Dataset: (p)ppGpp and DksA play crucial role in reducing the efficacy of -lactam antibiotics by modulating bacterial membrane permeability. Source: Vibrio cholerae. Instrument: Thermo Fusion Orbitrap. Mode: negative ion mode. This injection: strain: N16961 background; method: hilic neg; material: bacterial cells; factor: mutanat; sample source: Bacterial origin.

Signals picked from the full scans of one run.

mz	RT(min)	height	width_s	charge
145.0505	1.32	5.7e4	7	-
126.0017	1.32	3.7e4	5	-
371.1210	1.32	2.9e4	7	-
157.0869	1.32	2.9e4	21	-
313.1295	1.32	2.5e4	9	-
83.0500	1.32	2.5e4	7	-
165.0556	1.32	2.5e4	9	-
171.0298	1.32	2.1e4	5	-
157.0505	1.32	1.7e4	12	-
133.0327	1.32	1.2e4	7	-
161.0818	1.32	1.2e4	5	-
151.0431	1.32	1.1e4	7	-
85.0293	1.32	9.5e3	32	-
600.3902	1.35	6.1e4	7	1
531.2558	1.35	5.4e4	12	-
187.0248	1.35	3.0e4	11	-
314.2088	1.35	2.5e4	9	-
224.1657	1.35	2.2e4	7	-
142.9171	1.35	1.6e4	12	-
646.3370	1.35	1.3e4	5	-
185.0091	1.35	1.3e4	12	-
130.0872	1.35	1.2e4	32	-
109.0406	1.35	1.1e4	39	-
500.6578	1.35	1.1e4	7	-
218.9598	1.35	8.3e3	12	-
156.8463	1.35	6.1e3	16	-
124.0014	1.35	5.3e3	16	-
398.2663	1.38	5.7e4	12	1
201.0255	1.38	4.6e4	18	1
232.9755	1.38	4.6e4	16	-
202.9874	1.38	3.4e4	16	-
117.0556	1.38	3.2e4	14	-
511.3504	1.38	2.5e4	12	-
234.9759	1.38	2.4e4	18	-
338.2451	1.38	1.5e4	9	-
140.9192	1.38	1.3e4	12	-
187.0098	1.38	1.1e4	16	-
143.9784	1.38	1.1e4	37	-
404.0950	1.38	9.3e3	16	-
569.2649	1.38	6.4e3	11	-
185.1547	1.38	5.9e3	21	-
231.9786	1.38	5.3e3	11	-
143.0210	1.38	5.2e3	7	-
190.0543	1.38	4.8e3	21	-
143.9155	1.41	3.7e4	12	-
134.0471	1.41	3.5e4	23	-
296.0825	1.41	2.2e4	12	-
134.9432	1.41	2.0e4	21	-
225.1609	1.41	1.9e4	11	-
154.8494	1.41	1.8e4	18	-
152.8513	1.41	1.8e4	18	-
160.9412	1.41	1.6e4	9	-
305.0873	1.41	1.4e4	9	-
142.0202	1.41	1.4e4	27	-
71.0137	1.41	1.3e4	28	-
231.9504	1.41	1.2e4	9	-
307.0852	1.41	1.1e4	9	-
192.9586	1.41	1.1e4	21	-
328.2244	1.41	1.1e4	11	-
236.9713	1.41	1.1e4	14	-
150.0018	1.41	1.1e4	37	-
116.0715	1.41	1.0e4	35	-
136.8774	1.41	9.0e3	14	-
227.0050	1.41	8.6e3	20	-
391.0212	1.41	7.6e3	30	-
336.7784	1.41	6.8e3	7	-
338.7755	1.41	5.8e3	7	-
338.9295	1.41	5.6e3	7	-
268.1669	1.41	5.2e3	7	-
386.6663	1.41	5.1e3	7	-
215.9602	1.41	4.9e3	9	-
356.1036	1.44	3.1e4	14	-
116.9723	1.44	3.0e4	18	-
102.9567	1.44	2.4e4	16	-
95.0249	1.44	1.3e4	16	-
376.0451	1.44	1.2e4	9	-
314.7311	1.44	1.2e4	11	-
374.0472	1.44	1.1e4	7	-
292.8378	1.44	1.0e4	16	-
312.7337	1.44	8.9e3	9	-
314.8851	1.44	8.4e3	11	-
91.0300	1.44	8.1e3	32	-
276.8249	1.44	7.8e3	9	-
104.9537	1.44	7.7e3	9	-
240.7983	1.44	7.6e3	9	-
456.1809	1.44	7.4e3	9	-
266.7961	1.44	7.3e3	12	-
93.0344	1.44	6.5e3	23	-
134.9256	1.44	6.5e3	7	-
390.6612	1.44	5.8e3	7	-
398.8463	1.44	5.7e3	9	-
102.0640	1.44	5.5e3	23	-
348.9254	1.44	5.0e3	18	-
118.9306	1.47	5.9e4	28	-
340.1264	1.47	3.7e4	11	1
179.0382	1.47	2.8e4	14	-
137.0243	1.47	2.7e4	12	-
133.0505	1.47	2.3e4	12	-
294.1210	1.47	2.1e4	12	-
120.9276	1.47	1.9e4	37	-
99.9256	1.47	1.8e4	34	-
342.0880	1.47	1.3e4	12	-
300.8694	1.47	1.2e4	20	-
130.9572	1.47	1.2e4	60	-
215.0147	1.47	1.0e4	21	-
388.6642	1.47	9.9e3	11	-
118.9694	1.47	8.7e3	16	-
88.0402	1.47	8.7e3	35	-
324.9138	1.47	8.6e3	16	-
254.9680	1.47	8.5e3	18	-
280.8118	1.47	7.8e3	9	-
316.7283	1.47	7.7e3	9	-
225.0439	1.47	5.9e3	9	-
158.1266	1.47	5.5e3	11	-
317.0993	1.50	3.3e4	12	-
118.9181	1.50	3.3e4	25	-
112.9878	1.50	2.1e4	27	-
303.0836	1.50	1.6e4	9	-
131.0348	1.50	1.5e4	18	-
174.0230	1.50	1.4e4	20	-
337.0044	1.50	1.3e4	7	-
290.8405	1.50	1.3e4	18	-
134.8647	1.50	9.0e3	37	-
247.9557	1.50	8.9e3	9	-
359.7161	1.50	7.9e3	11	-
268.7933	1.50	7.7e3	16	-
298.7569	1.50	7.0e3	7	-
136.9966	1.50	5.6e3	16	-
117.9285	1.53	1.9e4	21	-
320.0738	1.53	1.7e4	11	-
213.8799	1.53	1.2e4	11	-
257.0781	1.53	1.2e4	11	-
135.9023	1.53	9.6e3	11	-
106.0409	1.53	9.0e3	35	-
177.8447	1.53	7.1e3	11	-
248.9734	1.53	6.9e3	14	-
380.8893	1.53	6.1e3	18	-
213.1861	1.53	5.8e3	20	-
74.0245	1.53	5.6e3	34	-
482.5594	1.56	5.9e4	9	-
480.5622	1.56	5.8e4	9	-
155.8655	1.56	5.6e4	9	-
318.7202	1.56	5.1e4	9	-
241.0831	1.56	5.0e4	14	-
96.9696	1.56	4.7e4	20	-
484.5567	1.56	4.4e4	9	-
556.4921	1.56	3.8e4	9	-
410.6242	1.56	3.5e4	9	-
314.7259	1.56	3.5e4	9	-
242.7904	1.56	3.4e4	9	-
466.5852	1.56	3.4e4	7	-
540.5180	1.56	3.2e4	7	-
392.6529	1.56	3.2e4	7	-
558.4893	1.56	3.2e4	9	-
554.4947	1.56	2.9e4	9	-
464.5880	1.56	2.9e4	7	-
240.7933	1.56	2.8e4	9	-
390.6555	1.56	2.8e4	7	-
404.6324	1.56	2.7e4	9	-
468.5827	1.56	2.4e4	7	-
706.3545	1.56	2.4e4	9	-
542.5155	1.56	2.1e4	7	-
538.5208	1.56	2.0e4	9	-
301.1043	1.56	2.0e4	14	-
158.8466	1.56	2.0e4	12	-
98.9667	1.56	2.0e4	18	-
201.8021	1.56	2.0e4	11	-
486.5541	1.56	1.9e4	9	-
244.7875	1.56	1.8e4	11	-
632.4218	1.56	1.8e4	11	-
478.5650	1.56	1.8e4	9	-
630.4247	1.56	1.8e4	9	-
320.7174	1.56	1.8e4	9	3
708.3519	1.56	1.7e4	9	-
704.3576	1.56	1.6e4	11	-
688.3836	1.56	1.6e4	9	-
614.4509	1.56	1.6e4	11	-
394.6501	1.56	1.6e4	7	-
634.4193	1.56	1.4e4	12	-
257.0072	1.56	1.4e4	20	-
616.4480	1.56	1.4e4	7	-
560.4868	1.56	1.4e4	11	-
628.4273	1.56	1.3e4	7	-
690.3811	1.56	1.3e4	11	-
462.5926	1.56	1.2e4	9	-
287.0887	1.56	1.2e4	11	-
154.8686	1.56	1.2e4	14	-
692.3781	1.56	1.1e4	9	-
304.0789	1.56	1.1e4	7	-
302.7461	1.56	1.1e4	9	-
552.4977	1.56	1.1e4	7	-
470.5801	1.56	1.0e4	5	-
702.3601	1.56	1.0e4	11	-
764.3133	1.56	9.9e3	7	-
710.3495	1.56	9.1e3	11	-
612.4540	1.56	9.0e3	9	-
138.8754	1.56	8.6e3	14	-
686.3863	1.56	8.5e3	11	-
223.0288	1.56	8.3e3	11	-
140.9860	1.56	7.7e3	25	-
780.2872	1.56	7.1e3	9	-
346.9283	1.56	6.1e3	12	-
134.8659	1.56	6.1e3	16	-
618.4451	1.56	5.9e3	7	-
336.6915	1.59	4.9e4	11	-
132.9001	1.59	3.9e4	16	-
222.9681	1.59	3.7e4	12	-
186.8284	1.59	3.4e4	11	-
155.9110	1.59	3.4e4	7	-
166.8349	1.59	3.2e4	14	-
229.0289	1.59	3.1e4	28	-
137.8917	1.59	3.0e4	18	-
166.9837	1.59	2.5e4	18	-
157.9081	1.59	2.5e4	7	-
166.8365	1.59	2.5e4	11	-
262.7589	1.59	2.4e4	9	-
96.9220	1.59	2.2e4	20	-
166.8605	1.59	1.8e4	12	-
202.9604	1.59	1.7e4	12	-
160.8435	1.59	1.6e4	16	-
176.0386	1.59	1.5e4	34	-
168.8575	1.59	1.5e4	12	-
128.9990	1.59	1.5e4	9	-
161.8422	1.59	1.4e4	12	-
135.9709	1.59	1.4e4	41	-
159.8451	1.59	1.4e4	7	-
192.0336	1.59	1.4e4	11	-
231.0446	1.59	1.3e4	14	-
257.1144	1.59	1.3e4	14	-
412.6215	1.59	1.3e4	11	-
338.6889	1.59	1.3e4	9	-
279.1483	1.59	1.2e4	12	-
241.1195	1.59	1.2e4	11	-
300.7490	1.59	1.1e4	11	-
220.0286	1.59	1.0e4	9	-
114.9339	1.59	1.0e4	20	-
170.9968	1.59	9.5e3	21	-
294.7321	1.59	8.0e3	7	-
177.0403	1.59	6.8e3	21	-
172.0074	1.59	6.0e3	20	-
118.9267	1.59	5.7e3	16	-
185.0568	1.59	5.4e3	20	-
115.9205	1.62	4.5e4	9	-
208.9347	1.62	3.2e4	9	-
132.8862	1.62	1.8e4	12	-
300.1931	1.62	1.6e4	16	-
100.9335	1.62	1.4e4	9	-
210.9316	1.62	1.4e4	11	-
231.0100	1.62	1.3e4	20	-
144.9233	1.62	1.3e4	7	-
237.8350	1.62	1.2e4	7	-
235.8379	1.62	1.1e4	9	-
336.1697	1.62	1.1e4	16	-
185.0222	1.62	1.0e4	18	-
374.0874	1.62	8.3e3	12	-
204.9575	1.62	6.2e3	11	-
94.9806	1.62	6.0e3	16	-
110.8998	1.64	5.7e4	71	-
144.8696	1.64	3.7e4	20	-
146.8666	1.64	3.4e4	16	-
114.8940	1.64	1.1e4	28	-
159.9391	1.64	9.4e3	20	-
221.9706	1.64	8.9e3	12	-
310.0815	1.64	8.0e3	12	-
180.8400	1.64	5.7e3	7	-
158.9390	1.67	5.6e4	27	-
148.8637	1.70	1.2e4	25	-
701.6445	1.73	2.1e4	7	-
702.3097	1.73	1.8e4	50	-
214.9085	1.73	1.3e4	62	-
294.1794	1.73	6.4e3	25	-
300.0671	1.76	3.2e4	36	-
843.6516	1.76	1.9e4	43	-
163.9021	1.76	1.4e4	60	-
986.9903	1.76	1.1e4	23	-
988.9876	1.76	1.1e4	11	-
844.2377	1.76	1.1e4	37	-
951.2417	1.76	1.0e4	14	-
841.2423	1.76	8.8e3	12	-
166.0509	1.79	5.4e4	20	-
112.0168	1.79	2.4e4	18	-
148.9936	1.79	1.4e4	16	-
202.0277	1.79	1.2e4	12	-
588.6610	1.79	9.9e3	11	-
138.0559	1.79	9.1e3	16	-
340.9462	1.79	8.6e3	7	-
182.0225	1.79	8.4e3	14	-
146.9965	1.82	4.0e4	18	-
842.2399	1.82	1.5e4	37	-
842.3197	1.82	1.3e4	28	-
111.0343	1.82	7.0e3	12	-
845.6489	1.85	1.6e4	57	-
950.2438	1.85	1.2e4	46	-
227.0674	1.85	1.2e4	14	-
791.3144	1.85	8.7e3	21	-
985.6596	1.85	8.2e3	14	-
190.0179	1.85	7.8e3	18	-
844.9830	1.88	1.9e4	53	-
704.3064	1.88	8.2e3	16	-
951.7424	1.88	7.9e3	18	-
700.9783	1.91	1.5e4	59	-
176.8433	1.91	9.3e3	27	-
178.8426	1.91	8.0e3	23	-
874.6734	1.94	2.7e4	41	-
843.2393	1.94	1.8e4	44	-
844.3171	1.94	1.8e4	52	-
161.9051	1.94	1.5e4	48	-
461.6581	1.94	1.3e4	57	-
700.3130	1.94	1.2e4	32	-
948.7466	1.94	1.1e4	25	2
986.3247	1.94	1.1e4	32	-
916.5124	1.94	1.0e4	12	-
218.9026	1.94	9.9e3	44	-
982.6771	1.97	2.7e4	46	-
463.6551	1.97	2.4e4	46	-
570.9929	1.97	1.6e4	50	-
893.5059	1.97	1.2e4	14	-
505.9672	1.97	1.0e4	27	-
929.6738	1.97	1.0e4	20	-
799.3421	1.97	9.5e3	12	-
768.0012	2.00	2.4e4	46	-
987.6564	2.00	1.2e4	43	-
889.0125	2.00	1.2e4	20	-
165.0192	2.03	4.3e4	16	-
137.0355	2.03	4.0e4	46	-
676.3339	2.03	3.4e4	41	-
926.3455	2.03	2.1e4	44	-
875.3392	2.03	2.0e4	46	-
216.9055	2.03	2.0e4	62	-
842.9849	2.03	1.4e4	50	-
702.9752	2.03	1.4e4	43	-
846.9793	2.03	1.3e4	28	-
817.6765	2.03	9.7e3	21	-
948.2473	2.03	8.9e3	34	-
478.6601	2.03	8.4e3	16	-
692.6705	2.06	4.0e4	44	1
767.3354	2.06	2.9e4	36	-
444.6560	2.06	2.2e4	39	-
478.2943	2.06	2.2e4	11	-
466.9837	2.06	2.1e4	44	-
443.9905	2.06	2.1e4	44	-
587.9952	2.06	1.8e4	30	-
927.6767	2.06	1.7e4	48	-
409.3206	2.06	1.6e4	41	-
787.6658	2.06	1.1e4	23	-
184.9858	2.06	1.1e4	20	-
782.0078	2.06	1.0e4	14	-
835.3441	2.09	5.4e4	48	-
730.0029	2.09	3.4e4	32	-
480.6573	2.09	3.4e4	32	-
659.9978	2.09	3.3e4	44	-
660.6632	2.09	3.2e4	41	-
785.6690	2.09	3.2e4	37	-
658.0006	2.09	3.0e4	34	-
802.6714	2.09	2.2e4	36	-
479.3259	2.09	2.1e4	34	-
482.6545	2.09	2.0e4	36	-
462.3239	2.09	1.8e4	37	-
819.6729	2.09	1.7e4	46	-
877.7587	2.09	1.6e4	44	2
945.3450	2.09	1.5e4	27	-
623.3307	2.09	1.2e4	44	-
988.3223	2.09	1.2e4	41	-
876.2615	2.09	1.1e4	20	-
585.9980	2.09	1.0e4	12	-
841.2425	2.09	9.1e3	9	-
678.3309	2.12	2.9e4	41	-
452.2785	2.12	2.7e4	11	-
871.3450	2.12	2.2e4	41	-
286.0715	2.12	1.8e4	27	-
837.7570	2.12	1.8e4	37	-
984.0086	2.12	1.5e4	50	-
945.2607	2.12	1.5e4	43	2
596.4963	2.12	1.3e4	46	-
749.0016	2.12	1.3e4	32	-
943.2641	2.12	1.2e4	34	-
950.7433	2.12	1.2e4	39	-
257.0781	2.12	1.0e4	21	-
928.7655	2.12	9.6e3	21	-
836.5088	2.15	5.7e4	41	-
946.0100	2.15	5.0e4	46	-
980.6799	2.15	4.8e4	37	-
979.3487	2.15	4.5e4	43	1
978.6835	2.15	4.2e4	27	1
450.2629	2.15	4.2e4	14	-
943.5141	2.15	4.1e4	41	2
982.0114	2.15	3.8e4	41	-
766.6696	2.15	3.7e4	39	-
840.6692	2.15	3.5e4	46	-
697.9958	2.15	2.8e4	44	-
804.0026	2.15	1.8e4	32	-
836.7586	2.15	1.7e4	36	-
695.0004	2.15	1.5e4	46	-
839.2549	2.15	1.5e4	41	2
784.0054	2.15	1.4e4	41	-
889.5112	2.15	1.3e4	41	-
805.3341	2.15	1.1e4	16	-
876.6711	2.15	1.1e4	11	-
941.5163	2.15	1.1e4	21	-
763.3419	2.15	8.0e3	34	-
